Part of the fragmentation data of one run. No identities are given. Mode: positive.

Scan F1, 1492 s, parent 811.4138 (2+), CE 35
737.041: 100 | 736.301: 82 | 680.070: 72
788.120: 28 | 1164.576: 22 | 1165.568: 14
681.020: 13 | 666.576: 12 | 1065.539: 11
793.665: 11 | 723.027: 11 | 722.421: 9
665.870: 9 | 1221.529: 9

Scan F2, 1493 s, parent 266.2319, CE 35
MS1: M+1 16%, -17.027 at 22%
237.963: 100 | 202.066: 51 | 249.112: 34
250.963: 21 | 166.013: 9 | 223.045: 6
248.216: 6 | 173.934: 5 | 137.972: 4
167.140: 4 | 250.291: 4 | 195.223: 2
202.911: 2 | 251.821: 2

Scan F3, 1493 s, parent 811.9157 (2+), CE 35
737.005: 100 | 680.477: 48 | 788.528: 20
1165.576: 15 | 666.220: 9 | 737.975: 8
722.758: 7 | 1164.658: 7 | 1222.599: 6
723.649: 6 | 681.425: 6 | 802.214: 6
1166.608: 6 | 1066.589: 5

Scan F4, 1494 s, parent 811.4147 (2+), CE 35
736.688: 100 | 680.159: 50 | 737.413: 21
788.247: 20 | 1164.733: 13 | 1165.586: 13
666.190: 12 | 680.960: 12 | 723.149: 11
793.165: 10 | 788.973: 8 | 1222.572: 8
1065.483: 6 | 1066.487: 6

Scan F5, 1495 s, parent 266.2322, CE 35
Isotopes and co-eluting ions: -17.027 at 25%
237.999: 100 | 202.055: 38 | 251.058: 21
249.185: 10 | 166.178: 9 | 173.905: 8
238.982: 8 | 250.127: 7 | 248.125: 6
138.133: 5 | 167.173: 5 | 224.182: 3
223.013: 3 | 175.143: 3

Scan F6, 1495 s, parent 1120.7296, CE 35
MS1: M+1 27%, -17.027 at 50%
1048.530: 100 | 990.090: 94 | 895.451: 49
699.411: 46 | 861.095: 43 | 964.282: 39
734.237: 37 | 779.061: 37 | 677.786: 33
889.947: 32 | 798.249: 27 | 765.805: 27
894.005: 25 | 1007.825: 25

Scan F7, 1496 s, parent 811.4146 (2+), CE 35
736.999: 100 | 680.144: 61 | 736.384: 56
788.315: 24 | 1165.558: 19 | 722.735: 18
666.173: 17 | 1164.545: 16 | 681.037: 15
793.936: 9 | 793.130: 9 | 801.988: 8
1065.514: 8 | 723.489: 7

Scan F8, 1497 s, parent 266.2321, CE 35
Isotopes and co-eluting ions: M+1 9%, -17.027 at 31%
238.116: 100 | 202.029: 40 | 249.221: 14
251.074: 13 | 166.100: 13 | 174.092: 6
248.068: 5 | 167.103: 5 | 220.928: 4
223.070: 3 | 239.075: 3 | 202.988: 2

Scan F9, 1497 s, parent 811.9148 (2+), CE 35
736.793: 100 | 737.514: 51 | 680.212: 44
680.897: 27 | 788.587: 23 | 1165.574: 16
666.265: 13 | 722.816: 11 | 1066.521: 10
1164.655: 10 | 723.563: 9 | 1166.633: 8
793.624: 8 | 802.208: 7

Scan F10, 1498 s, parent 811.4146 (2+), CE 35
736.640: 100 | 680.532: 36 | 679.842: 24
737.515: 23 | 788.515: 21 | 1164.541: 16
722.704: 12 | 1165.617: 11 | 666.571: 8
1065.423: 7 | 665.781: 6 | 793.179: 6
801.737: 6 | 787.819: 6

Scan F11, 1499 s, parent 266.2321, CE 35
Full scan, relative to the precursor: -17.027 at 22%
238.029: 100 | 202.049: 51 | 251.010: 23
167.090: 10 | 250.101: 10 | 166.060: 7
223.163: 6 | 248.155: 5 | 249.012: 4
239.086: 4 | 174.052: 3 | 203.106: 2

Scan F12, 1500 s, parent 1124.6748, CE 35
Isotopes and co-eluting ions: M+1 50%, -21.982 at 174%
1066.641: 100 | 1065.606: 77 | 1106.631: 22
1105.693: 19 | 994.568: 6 | 995.602: 6
1096.674: 4 | 1037.709: 3 | 1038.714: 3
1095.558: 3

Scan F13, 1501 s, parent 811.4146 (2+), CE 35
736.579: 100 | 679.876: 27 | 680.534: 24
737.472: 20 | 788.130: 17 | 1164.566: 14
1165.633: 11 | 666.118: 11 | 722.610: 9
1065.413: 8 | 793.182: 6 | 793.926: 6
1221.585: 6 | 788.989: 5

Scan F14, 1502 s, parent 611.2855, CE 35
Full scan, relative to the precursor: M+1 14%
449.203: 100 | 398.288: 100 | 397.259: 44
448.194: 43 | 578.263: 33 | 450.285: 17
399.361: 14 | 195.084: 13 | 437.202: 13
366.233: 13 | 369.277: 11 | 436.273: 8
579.345: 7 | 196.226: 7

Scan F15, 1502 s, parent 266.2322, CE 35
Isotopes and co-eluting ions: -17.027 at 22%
238.031: 100 | 249.115: 69 | 202.143: 56
251.026: 29 | 250.090: 9 | 167.073: 8
166.039: 7 | 174.070: 4 | 225.075: 3
223.122: 2 | 238.943: 2 | 230.010: 2

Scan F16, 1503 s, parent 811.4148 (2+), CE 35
736.651: 100 | 680.199: 49 | 737.484: 21
1165.595: 14 | 788.570: 13 | 1164.559: 13
722.707: 13 | 681.054: 11 | 666.539: 8
787.820: 7 | 1065.569: 7 | 794.116: 7
1222.662: 6 | 1066.485: 6

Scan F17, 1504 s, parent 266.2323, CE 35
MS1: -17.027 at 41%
237.989: 100 | 202.140: 52 | 250.965: 33
249.046: 14 | 166.006: 9 | 167.169: 9
174.119: 6 | 239.051: 4 | 248.058: 3
175.201: 2 | 203.131: 2 | 194.874: 2

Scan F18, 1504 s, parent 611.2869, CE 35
398.247: 100 | 449.246: 96 | 448.272: 43
397.253: 40 | 578.235: 33 | 450.302: 18
195.118: 15 | 399.272: 15 | 437.224: 13
366.352: 10 | 369.173: 10 | 579.268: 9
436.232: 6 | 368.177: 6

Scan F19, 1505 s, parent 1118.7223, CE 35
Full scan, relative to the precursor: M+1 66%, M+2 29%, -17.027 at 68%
822.112: 100 | 1059.029: 57 | 1092.069: 51
810.253: 31 | 569.354: 23 | 1080.342: 21
894.426: 18

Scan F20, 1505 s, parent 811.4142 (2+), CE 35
736.603: 100 | 680.077: 46 | 737.460: 20
788.585: 14 | 1164.549: 13 | 722.705: 12
1165.537: 11 | 787.895: 9 | 793.608: 9
680.937: 9 | 665.822: 8 | 1221.646: 7
1065.540: 7 | 666.485: 7

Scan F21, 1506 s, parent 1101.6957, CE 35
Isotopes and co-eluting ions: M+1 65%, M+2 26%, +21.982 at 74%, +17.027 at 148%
665.252: 100 | 647.260: 35 | 1083.641: 28
485.282: 20 | 1043.377: 16 | 607.240: 11
891.294: 9 | 486.182: 9 | 892.345: 7
970.401: 6 | 339.243: 6 | 745.343: 6
988.388: 5 | 514.171: 5

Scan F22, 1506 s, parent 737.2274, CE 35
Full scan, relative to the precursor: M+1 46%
369.057: 100 | 350.998: 14 | 207.057: 11

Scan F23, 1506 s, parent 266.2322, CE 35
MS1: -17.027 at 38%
237.966: 100 | 201.965: 53 | 249.092: 22
250.983: 20 | 165.969: 15 | 248.275: 13
174.042: 11 | 167.101: 10 | 250.111: 9
223.058: 4 | 225.052: 3 | 138.109: 3

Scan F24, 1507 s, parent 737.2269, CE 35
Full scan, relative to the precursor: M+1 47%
369.084: 100 | 351.022: 13 | 207.080: 12

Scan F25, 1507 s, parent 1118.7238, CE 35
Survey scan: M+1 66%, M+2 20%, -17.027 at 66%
1050.986: 100 | 606.042: 24 | 649.015: 14

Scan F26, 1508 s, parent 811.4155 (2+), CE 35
737.073: 100 | 736.345: 72 | 680.090: 68
788.194: 24 | 1164.585: 20 | 666.102: 17
722.682: 13 | 681.017: 13 | 1165.564: 13
801.841: 11 | 1065.569: 8 | 1222.643: 7
1166.618: 7 | 728.182: 6

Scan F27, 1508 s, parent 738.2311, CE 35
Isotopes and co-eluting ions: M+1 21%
369.075: 100 | 370.069: 91 | 207.199: 22
352.186: 18 | 351.171: 10 | 208.138: 8
575.732: 5 | 683.394: 4 | 702.211: 4
640.905: 4 | 665.814: 3 | 720.129: 3
589.132: 3 | 257.202: 2

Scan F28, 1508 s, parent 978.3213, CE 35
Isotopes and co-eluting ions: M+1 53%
736.955: 100 | 797.470: 38 | 672.312: 32
839.191: 32 | 848.259: 31 | 734.361: 26
856.261: 25 | 368.730: 25 | 949.354: 20
932.053: 20 | 917.948: 20

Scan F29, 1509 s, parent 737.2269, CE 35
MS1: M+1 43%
369.061: 100 | 207.158: 14 | 351.126: 13
574.928: 2

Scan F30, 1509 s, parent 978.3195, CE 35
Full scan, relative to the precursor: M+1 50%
948.693: 100 | 736.451: 36 | 771.179: 32
956.787: 22 | 797.589: 14 | 737.072: 14
898.286: 11 | 664.329: 11 | 351.020: 8
484.451: 6 | 324.052: 6 | 592.119: 5

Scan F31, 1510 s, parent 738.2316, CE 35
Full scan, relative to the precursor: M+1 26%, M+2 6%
370.101: 100 | 369.055: 78 | 352.036: 14
207.081: 12 | 208.219: 7 | 350.771: 5
720.267: 3 | 653.679: 3 | 584.303: 2
212.120: 2 | 245.087: 2

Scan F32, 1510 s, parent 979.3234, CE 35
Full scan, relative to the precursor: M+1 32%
818.145: 100 | 736.752: 54 | 515.495: 42
829.769: 40 | 960.875: 39 | 798.425: 38
494.276: 28 | 738.151: 28 | 779.563: 22
816.229: 17 | 932.192: 13 | 858.740: 13
679.568: 9

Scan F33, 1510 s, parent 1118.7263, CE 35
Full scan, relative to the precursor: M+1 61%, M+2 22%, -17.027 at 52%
937.047: 100 | 407.213: 32

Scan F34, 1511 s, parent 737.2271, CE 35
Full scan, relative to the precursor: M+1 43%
369.053: 100 | 207.118: 12 | 351.059: 12

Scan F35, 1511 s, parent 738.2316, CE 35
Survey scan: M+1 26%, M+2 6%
369.152: 100 | 370.160: 82 | 351.028: 26
207.014: 15 | 208.156: 13 | 351.866: 8
368.349: 8 | 566.120: 4 | 574.533: 4
510.028: 3 | 702.109: 2 | 297.922: 2
640.568: 2 | 521.720: 2

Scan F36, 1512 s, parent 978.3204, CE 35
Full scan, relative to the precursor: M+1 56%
736.527: 100 | 737.130: 69 | 368.088: 39
634.420: 35 | 707.541: 30 | 830.525: 24
880.230: 23 | 559.530: 22 | 574.970: 22
961.641: 21 | 543.079: 20 | 711.390: 20
609.651: 20 | 368.802: 19

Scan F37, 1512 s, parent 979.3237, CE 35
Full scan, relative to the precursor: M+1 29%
726.990: 100 | 737.971: 91 | 655.056: 65
960.896: 59 | 368.963: 31 | 423.398: 22
722.506: 17 | 962.486: 16 | 951.405: 13

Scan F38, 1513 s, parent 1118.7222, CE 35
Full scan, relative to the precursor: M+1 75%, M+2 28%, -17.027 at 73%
1100.154: 100 | 776.325: 71 | 672.486: 36
1028.251: 26

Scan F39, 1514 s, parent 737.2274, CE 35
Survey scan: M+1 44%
369.055: 100 | 351.101: 13 | 207.140: 12

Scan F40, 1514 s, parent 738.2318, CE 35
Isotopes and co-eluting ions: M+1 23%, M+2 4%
369.136: 100 | 370.182: 100 | 207.165: 15
352.199: 15 | 208.087: 7 | 351.213: 7
701.915: 4 | 575.663: 3 | 385.057: 2
642.677: 2

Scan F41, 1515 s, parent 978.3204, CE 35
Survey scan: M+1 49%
895.556: 100 | 736.742: 78 | 369.173: 49
604.622: 27 | 942.103: 23 | 950.595: 19
687.427: 9 | 761.191: 7 | 815.918: 6
865.439: 5

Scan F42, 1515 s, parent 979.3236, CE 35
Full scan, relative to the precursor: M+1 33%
925.380: 100 | 916.616: 75 | 849.073: 66
779.716: 62 | 572.097: 47 | 917.506: 41
818.537: 32 | 891.536: 23 | 674.435: 18
931.241: 16 | 681.173: 10

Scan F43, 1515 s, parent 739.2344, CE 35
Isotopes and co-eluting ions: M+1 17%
371.071: 100 | 369.040: 69 | 370.179: 67
689.310: 22 | 352.093: 22 | 209.082: 17
208.186: 14 | 350.993: 13 | 555.263: 12
207.054: 12 | 575.539: 9 | 353.188: 9
641.285: 9 | 703.583: 8

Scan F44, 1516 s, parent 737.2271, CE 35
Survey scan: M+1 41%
369.048: 100 | 351.037: 15 | 207.147: 13

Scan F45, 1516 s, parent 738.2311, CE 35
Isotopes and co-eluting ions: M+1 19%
369.060: 100 | 370.015: 94 | 207.165: 18
352.051: 11 | 351.001: 11 | 208.155: 9
701.727: 3 | 729.209: 3 | 248.217: 3
688.248: 3 | 263.154: 2 | 291.086: 2
303.994: 2

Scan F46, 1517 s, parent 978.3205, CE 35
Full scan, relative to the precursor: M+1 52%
963.754: 100 | 949.613: 66 | 946.470: 65
932.954: 59 | 952.472: 46 | 899.308: 45
846.464: 43 | 797.339: 38 | 585.391: 32
816.066: 32 | 860.353: 30 | 521.025: 27
351.158: 17 | 369.220: 17

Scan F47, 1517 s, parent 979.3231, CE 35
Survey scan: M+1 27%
829.310: 100 | 712.860: 98 | 598.860: 98
636.221: 89 | 687.879: 73 | 961.507: 52
847.453: 45 | 273.336: 43 | 739.197: 37
915.525: 25 | 696.983: 19 | 875.105: 19
935.732: 18 | 515.184: 13

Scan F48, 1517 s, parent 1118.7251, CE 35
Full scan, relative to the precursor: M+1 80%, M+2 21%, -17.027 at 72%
1046.355: 100 | 956.280: 35 | 894.537: 26
736.425: 23 | 931.354: 13

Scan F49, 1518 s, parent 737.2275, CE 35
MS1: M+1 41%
369.081: 100 | 351.082: 13 | 207.186: 12

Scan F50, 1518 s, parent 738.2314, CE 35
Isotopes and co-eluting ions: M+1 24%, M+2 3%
369.041: 100 | 370.124: 92 | 351.131: 22
207.241: 15 | 352.294: 11 | 208.236: 6
693.719: 5 | 680.878: 4 | 291.192: 4
720.143: 3 | 421.929: 3 | 716.033: 2
723.956: 2 | 403.181: 2

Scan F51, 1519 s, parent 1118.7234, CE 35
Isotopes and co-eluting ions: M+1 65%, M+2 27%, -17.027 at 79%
670.365: 100 | 969.356: 89 | 894.699: 62
962.685: 24 | 665.610: 19 | 371.317: 17

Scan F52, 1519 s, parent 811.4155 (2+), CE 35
736.622: 100 | 680.105: 49 | 788.312: 22
737.466: 17 | 1164.540: 16 | 722.677: 16
1165.599: 11 | 680.910: 10 | 666.503: 8
793.719: 8 | 1221.637: 6 | 1065.456: 6
665.823: 6 | 1222.534: 6

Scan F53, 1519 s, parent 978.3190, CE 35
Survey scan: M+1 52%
899.296: 100 | 960.128: 80 | 949.587: 57
929.701: 57 | 897.942: 34 | 771.997: 22
918.912: 22 | 670.921: 21 | 959.048: 18
934.565: 16 | 737.328: 12 | 369.256: 9
735.705: 9 | 849.689: 9

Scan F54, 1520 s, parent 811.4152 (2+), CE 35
736.639: 100 | 680.088: 55 | 737.410: 20
788.132: 20 | 1164.557: 16 | 1165.589: 13
722.742: 11 | 680.960: 11 | 665.789: 8
666.534: 8 | 1065.486: 7 | 793.281: 7
1221.608: 7 | 1066.572: 6

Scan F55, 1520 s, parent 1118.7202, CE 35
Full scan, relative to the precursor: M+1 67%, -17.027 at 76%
978.751: 100 | 827.254: 93 | 893.088: 88
894.124: 75 | 907.154: 63 | 668.609: 42
453.101: 30 | 938.378: 28

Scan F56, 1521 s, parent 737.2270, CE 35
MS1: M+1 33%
369.031: 100 | 351.017: 15 | 207.154: 13

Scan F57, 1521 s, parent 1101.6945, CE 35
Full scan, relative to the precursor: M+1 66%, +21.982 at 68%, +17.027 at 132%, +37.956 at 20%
665.297: 100 | 647.266: 33 | 1083.515: 31
1043.535: 21 | 485.299: 16 | 607.223: 12
970.531: 8 | 891.586: 7 | 339.276: 7
504.271: 6 | 486.223: 6 | 892.415: 6
1073.664: 5 | 988.459: 5

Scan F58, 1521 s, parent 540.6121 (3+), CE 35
736.364: 100 | 737.025: 51 | 523.200: 36
497.946: 22 | 523.899: 20 | 474.695: 19
440.479: 18 | 481.936: 17 | 665.915: 12
510.171: 12 | 327.175: 11 | 718.883: 10
583.397: 8 | 341.419: 7

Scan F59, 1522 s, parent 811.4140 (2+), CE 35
736.633: 100 | 680.520: 33 | 737.485: 24
679.858: 19 | 788.142: 18 | 1164.613: 17
722.632: 12 | 1165.622: 11 | 793.699: 9
666.549: 8 | 1222.596: 7 | 1066.548: 6
665.933: 6 | 728.048: 6

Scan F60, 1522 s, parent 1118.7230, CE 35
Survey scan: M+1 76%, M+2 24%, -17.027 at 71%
1094.295: 100 | 1086.832: 59 | 654.195: 26
1100.519: 15 | 1056.897: 14 | 893.871: 14
589.476: 9 | 751.030: 8 | 1074.352: 4

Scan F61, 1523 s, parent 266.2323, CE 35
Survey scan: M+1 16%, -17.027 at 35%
237.963: 100 | 202.002: 52 | 249.058: 25
166.038: 13 | 251.069: 9 | 173.989: 6
167.136: 3 | 223.129: 3 | 203.115: 3
195.857: 3 | 196.969: 2

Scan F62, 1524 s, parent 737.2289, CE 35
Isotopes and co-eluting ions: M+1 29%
369.057: 100 | 351.053: 16 | 207.046: 15
680.481: 7 | 696.532: 3 | 715.344: 3
583.190: 3 | 723.079: 2

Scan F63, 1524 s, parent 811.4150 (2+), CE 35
736.607: 100 | 680.487: 33 | 679.868: 25
737.429: 19 | 788.121: 16 | 1164.563: 14
1165.551: 13 | 722.699: 13 | 666.111: 12
793.186: 8 | 1065.453: 7 | 789.016: 7
1221.640: 6 | 727.681: 5

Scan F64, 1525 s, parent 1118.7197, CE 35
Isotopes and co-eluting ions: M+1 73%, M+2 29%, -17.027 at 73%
1064.090: 100 | 891.134: 60 | 559.922: 17
741.968: 15 | 675.540: 15 | 751.300: 13
1091.589: 11

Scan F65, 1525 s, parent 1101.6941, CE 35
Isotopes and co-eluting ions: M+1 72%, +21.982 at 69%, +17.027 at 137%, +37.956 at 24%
665.214: 100 | 647.328: 35 | 1083.601: 28
485.320: 21 | 1043.406: 14 | 607.341: 10
892.348: 7 | 632.260: 6 | 891.279: 6
486.267: 6 | 339.138: 5 | 745.268: 4
598.370: 4 | 504.268: 4

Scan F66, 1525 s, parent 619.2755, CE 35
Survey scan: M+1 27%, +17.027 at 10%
575.170: 100 | 601.158: 86 | 452.306: 36
460.179: 4 | 496.037: 3 | 287.157: 2

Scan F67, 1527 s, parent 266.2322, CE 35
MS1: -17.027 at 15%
238.044: 100 | 202.073: 54 | 251.109: 11
166.131: 8 | 249.140: 8 | 167.032: 6
222.952: 5 | 174.183: 4 | 225.076: 4
248.210: 3 | 203.039: 2 | 230.281: 2

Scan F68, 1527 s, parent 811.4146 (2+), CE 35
736.616: 100 | 680.096: 46 | 737.468: 19
788.534: 16 | 722.660: 15 | 1164.579: 15
1165.574: 10 | 787.844: 10 | 680.993: 10
1065.463: 9 | 793.220: 8 | 666.586: 7
1221.548: 7 | 665.808: 6

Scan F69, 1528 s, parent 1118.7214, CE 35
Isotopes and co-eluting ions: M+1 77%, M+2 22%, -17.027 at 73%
809.557: 100 | 609.009: 46 | 1100.177: 37
1060.266: 28 | 759.757: 20 | 567.617: 10

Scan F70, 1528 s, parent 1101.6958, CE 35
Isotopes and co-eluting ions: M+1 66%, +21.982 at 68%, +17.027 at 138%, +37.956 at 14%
665.224: 100 | 1083.655: 31 | 647.381: 28
1043.412: 16 | 485.280: 16 | 486.326: 10
607.254: 9 | 891.365: 7 | 970.543: 6
892.461: 6 | 514.344: 5 | 632.365: 4
339.218: 4 | 988.520: 4

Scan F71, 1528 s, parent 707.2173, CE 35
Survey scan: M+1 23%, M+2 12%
369.032: 100 | 339.063: 59 | 207.169: 32
351.084: 13 | 321.164: 8 | 544.714: 2
595.396: 2

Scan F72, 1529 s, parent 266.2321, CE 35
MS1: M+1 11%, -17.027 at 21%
237.988: 100 | 202.074: 54 | 251.016: 13
166.141: 10 | 167.081: 10 | 174.075: 7
249.147: 6 | 250.225: 5 | 223.133: 5
247.967: 4 | 230.072: 3 | 222.230: 3

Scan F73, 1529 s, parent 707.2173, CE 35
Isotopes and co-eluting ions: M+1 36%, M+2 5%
368.990: 100 | 339.109: 59 | 207.081: 31
351.057: 12 | 321.106: 7 | 545.047: 2

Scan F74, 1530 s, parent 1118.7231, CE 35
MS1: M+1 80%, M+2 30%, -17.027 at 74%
894.329: 100 | 603.998: 81 | 822.761: 69
1038.928: 61 | 751.471: 56 | 1100.491: 44

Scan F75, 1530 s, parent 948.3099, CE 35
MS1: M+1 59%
722.487: 100 | 878.746: 53 | 768.406: 46
749.619: 36 | 739.729: 33 | 654.425: 31
663.871: 31 | 421.845: 26 | 784.971: 24
486.455: 23 | 592.504: 23 | 580.331: 23
558.232: 21 | 812.344: 20

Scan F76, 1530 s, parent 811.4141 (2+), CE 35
736.652: 100 | 680.117: 49 | 737.521: 18
1164.552: 18 | 788.588: 17 | 666.026: 12
723.062: 11 | 1165.577: 11 | 787.828: 9
1065.513: 6 | 793.182: 6 | 1221.622: 5
680.925: 5 | 722.362: 4

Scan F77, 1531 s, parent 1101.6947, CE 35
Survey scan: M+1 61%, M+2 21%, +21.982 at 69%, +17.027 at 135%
665.281: 100 | 1083.688: 35 | 647.246: 33
485.257: 20 | 1043.574: 14 | 486.241: 11
607.265: 9 | 891.394: 9 | 892.431: 9
970.510: 6 | 339.177: 5 | 1073.498: 4
988.348: 4 | 514.393: 4

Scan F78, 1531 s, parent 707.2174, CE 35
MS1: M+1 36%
369.034: 100 | 339.135: 60 | 207.174: 30
351.018: 12 | 321.100: 8 | 544.595: 2

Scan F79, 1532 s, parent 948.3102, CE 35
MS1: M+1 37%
930.583: 100 | 739.423: 56 | 722.464: 48
592.295: 26 | 749.580: 26 | 850.326: 26
500.102: 25 | 492.736: 20 | 523.258: 16
540.018: 16 | 759.782: 16 | 817.500: 14
641.342: 13 | 374.417: 10

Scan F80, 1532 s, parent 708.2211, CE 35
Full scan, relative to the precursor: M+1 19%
369.056: 100 | 370.072: 86 | 339.077: 75
340.115: 48 | 207.143: 42 | 595.612: 27
208.192: 16 | 351.240: 10 | 322.047: 10
352.215: 9 | 564.530: 5 | 596.482: 4
474.248: 4 | 546.432: 4

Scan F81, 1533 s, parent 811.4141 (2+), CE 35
737.140: 100 | 680.563: 48 | 736.322: 46
679.823: 25 | 1165.590: 20 | 788.345: 19
1164.521: 13 | 666.098: 13 | 793.326: 11
723.016: 9 | 1222.596: 8 | 789.054: 7
994.505: 7 | 1066.499: 6

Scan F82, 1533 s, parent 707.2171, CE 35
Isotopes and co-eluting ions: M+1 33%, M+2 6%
369.057: 100 | 339.050: 49 | 207.185: 25
351.183: 14 | 321.165: 6 | 544.653: 2

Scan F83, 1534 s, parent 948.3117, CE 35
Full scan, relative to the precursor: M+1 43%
709.003: 100 | 561.312: 85 | 930.742: 64
855.301: 56 | 749.410: 49 | 863.445: 46
592.315: 45 | 904.568: 43 | 680.294: 40
722.123: 38 | 739.354: 32 | 777.972: 21
817.392: 18 | 486.724: 18

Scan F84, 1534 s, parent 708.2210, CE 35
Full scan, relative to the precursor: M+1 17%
370.185: 100 | 339.059: 83 | 369.089: 83
340.171: 65 | 595.411: 31 | 352.071: 24
207.221: 22 | 689.787: 12 | 351.083: 12
596.563: 10 | 609.398: 8 | 322.256: 7
208.171: 6 | 321.328: 5

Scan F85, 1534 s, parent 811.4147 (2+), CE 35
736.970: 100 | 680.184: 55 | 736.306: 35
788.237: 18 | 1165.620: 15 | 666.202: 14
680.992: 14 | 722.756: 13 | 1164.600: 12
793.639: 9 | 1066.480: 7 | 789.042: 7
1222.598: 7 | 737.993: 6

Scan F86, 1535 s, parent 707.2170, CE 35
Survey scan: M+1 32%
368.999: 100 | 339.022: 63 | 207.174: 35
351.161: 10 | 321.122: 6 | 544.597: 2

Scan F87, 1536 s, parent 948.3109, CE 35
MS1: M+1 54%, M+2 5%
896.349: 100 | 749.525: 86 | 930.781: 73
737.032: 64 | 592.565: 49 | 736.020: 46
482.541: 46 | 339.292: 44 | 722.695: 43
786.608: 41 | 688.099: 41 | 739.539: 38
486.193: 38 | 625.413: 38

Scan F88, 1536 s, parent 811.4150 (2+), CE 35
736.998: 100 | 680.187: 55 | 736.313: 38
788.210: 19 | 1164.548: 15 | 1165.551: 13
722.758: 13 | 666.184: 13 | 681.031: 12
1065.511: 8 | 793.723: 8 | 1066.492: 7
1222.618: 5 | 788.995: 5

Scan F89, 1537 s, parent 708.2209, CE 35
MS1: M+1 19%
369.147: 100 | 339.175: 60 | 370.161: 57
340.104: 48 | 595.492: 43 | 207.059: 42
351.698: 19 | 321.094: 16 | 208.208: 12
689.889: 6 | 671.941: 6 | 322.111: 5
338.417: 5 | 225.271: 4

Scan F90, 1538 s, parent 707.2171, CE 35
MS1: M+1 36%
369.104: 100 | 339.079: 52 | 207.166: 34
351.052: 16 | 321.042: 9 | 595.489: 7
291.146: 2

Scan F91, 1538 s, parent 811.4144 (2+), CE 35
736.698: 100 | 680.479: 47 | 737.467: 27
679.779: 18 | 722.761: 18 | 666.190: 16
1164.549: 15 | 1165.489: 15 | 788.215: 14
793.829: 12 | 1066.491: 7 | 1222.603: 7
789.020: 6 | 1065.494: 6

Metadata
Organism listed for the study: Brassica oleracea var. capitata
MS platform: LTQ-FT (Thermo Fisher Scientific)
Run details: tissue: leaf; organism: Brassica oleracea var. capitata; cultivar: Satsuki Jouou
Title: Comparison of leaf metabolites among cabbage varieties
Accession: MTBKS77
